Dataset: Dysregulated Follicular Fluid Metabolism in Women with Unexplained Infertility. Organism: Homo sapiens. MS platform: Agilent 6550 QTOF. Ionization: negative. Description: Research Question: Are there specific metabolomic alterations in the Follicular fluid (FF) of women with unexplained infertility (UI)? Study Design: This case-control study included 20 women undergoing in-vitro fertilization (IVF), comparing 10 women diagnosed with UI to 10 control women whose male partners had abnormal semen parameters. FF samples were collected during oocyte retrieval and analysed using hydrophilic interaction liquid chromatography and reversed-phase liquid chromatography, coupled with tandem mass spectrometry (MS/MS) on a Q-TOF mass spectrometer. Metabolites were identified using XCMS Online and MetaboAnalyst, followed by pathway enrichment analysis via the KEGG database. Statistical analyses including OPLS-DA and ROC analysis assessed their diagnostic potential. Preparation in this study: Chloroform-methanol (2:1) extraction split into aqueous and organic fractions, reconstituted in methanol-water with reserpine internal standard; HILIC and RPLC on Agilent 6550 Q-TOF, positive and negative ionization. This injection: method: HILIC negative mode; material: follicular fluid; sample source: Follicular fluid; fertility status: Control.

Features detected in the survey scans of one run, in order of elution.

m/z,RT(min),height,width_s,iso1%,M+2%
367.1106,12.14,3.5e2,21,-,-
332.9096,12.14,3.1e2,14,-,-
135.0257,12.18,1.1e3,72,-,-
391.0909,12.18,9.2e2,90,-,-
335.1212,12.18,4.7e2,38,-,-
129.0160,12.18,4.4e2,48,-,-
309.1677,12.18,4.1e2,25,-,-
485.1723,12.18,3.5e2,18,-,-
503.0721,12.18,3.4e2,18,-,-
203.0507,12.18,3.3e2,11,-,-
840.1370,12.18,2.6e2,13,-,-
215.0220,12.19,6.6e2,65,-,-
473.1678,12.19,5.3e2,94,-,-
179.0504,12.19,5.3e2,54,-,-
211.9688,12.19,3.3e2,12,-,-
460.1584,12.19,3.1e2,19,-,-
178.8284,12.19,3.1e2,16,-,-
501.1685,12.21,4.1e2,14,-,-
295.0246,12.21,3.9e2,24,-,-
267.0656,12.21,3.9e2,12,-,-
525.0559,12.21,3.8e2,16,-,-
259.0149,12.21,3.2e2,11,-,-
289.0608,12.23,4.8e2,8,-,-
273.0300,12.23,4.7e2,13,-,-
198.9494,12.23,4.5e2,25,-,-
224.8337,12.23,3.4e2,25,-,-
170.0138,12.23,3.3e2,21,-,-
383.1722,12.23,3.0e2,21,-,-
328.0083,12.23,3.0e2,5,-,-
182.0409,12.23,2.6e2,11,-,-
305.0608,12.24,7.0e2,11,-,-
365.0398,12.24,3.7e2,9,-,-
401.0713,12.24,3.5e2,21,-,-
618.0640,12.24,2.8e2,12,-,-
232.9182,12.26,6.4e2,58,-,-
154.8646,12.26,5.7e2,44,-,-
375.0850,12.26,5.1e2,12,-,-
268.0796,12.26,3.5e2,11,-,-
209.0607,12.32,7.3e2,41,-,-
319.0826,12.32,6.9e2,46,-,-
174.0501,12.32,5.2e2,24,-,-
671.0629,12.32,4.1e2,81,-,-
474.1660,12.32,3.3e2,12,-,-
255.0120,12.36,5.2e2,11,-,-
306.0546,12.36,5.1e2,12,-,-
309.0423,12.36,4.5e2,26,-,-
414.1401,12.38,4.7e2,17,-,-
510.0595,12.38,4.3e2,9,-,-
392.0911,12.38,3.8e2,34,-,-
305.1122,12.38,2.8e2,19,-,-
317.0195,12.39,5.5e2,32,-,-
277.0480,12.39,4.7e2,48,-,-
461.1551,12.39,3.9e2,26,-,-
108.0418,12.41,7.9e2,58,-,-
261.8862,12.41,7.8e2,52,-,-
141.0625,12.41,5.3e2,7,-,-
212.9222,12.41,4.9e2,38,-,-
405.1716,12.41,3.5e2,16,-,-
529.2386,12.43,5.3e2,112,-,-
415.0979,12.43,3.3e2,9,-,-
153.0147,12.44,5.0e2,53,-,-
289.0583,12.44,4.1e2,15,-,-
370.1132,12.44,3.1e2,19,-,-
290.0809,12.51,9.0e2,24,-,-
200.0509,12.51,6.6e2,16,-,-
395.0880,12.51,5.3e2,18,-,-
118.8963,12.51,3.9e2,16,-,-
122.0216,12.51,3.6e2,21,-,-
138.8551,12.51,3.2e2,13,-,-
188.0271,12.51,3.0e2,11,-,-
275.0430,12.55,7.2e2,30,-,-
231.0220,12.56,4.1e2,30,-,-
245.0373,12.58,1.0e3,19,-,-
289.0633,12.58,5.5e2,22,-,-
306.0701,12.58,5.1e2,12,-,-
232.9195,12.58,4.9e2,26,-,-
404.1369,12.58,4.7e2,17,-,-
192.9580,12.58,4.0e2,80,-,-
287.0636,12.60,6.4e2,36,-,-
255.0094,12.60,5.6e2,11,-,-
524.5589,12.60,4.8e2,31,-,-
560.1870,12.60,2.4e2,18,-,-
208.9260,12.61,9.9e2,13,-,-
174.0535,12.61,7.7e2,45,-,-
412.1046,12.61,4.8e2,46,-,-
348.0831,12.63,9.0e2,25,-,-
177.9019,12.63,5.3e2,19,-,-
198.8692,12.63,5.1e2,25,-,-
305.0611,12.63,4.8e2,18,-,-
332.0679,12.63,3.8e2,20,-,-
330.0787,12.63,3.3e2,11,-,-
473.5641,12.63,3.2e2,25,-,-
123.8982,12.63,2.9e2,11,-,-
254.0399,12.69,7.8e2,24,-,-
147.0049,12.69,6.9e2,159,-,-
342.0185,12.69,6.2e2,70,-,-
433.1658,12.69,4.7e2,54,-,-
292.0981,12.69,4.5e2,12,-,-
147.0247,12.69,4.3e2,54,-,-
110.0203,12.69,4.0e2,9,-,-
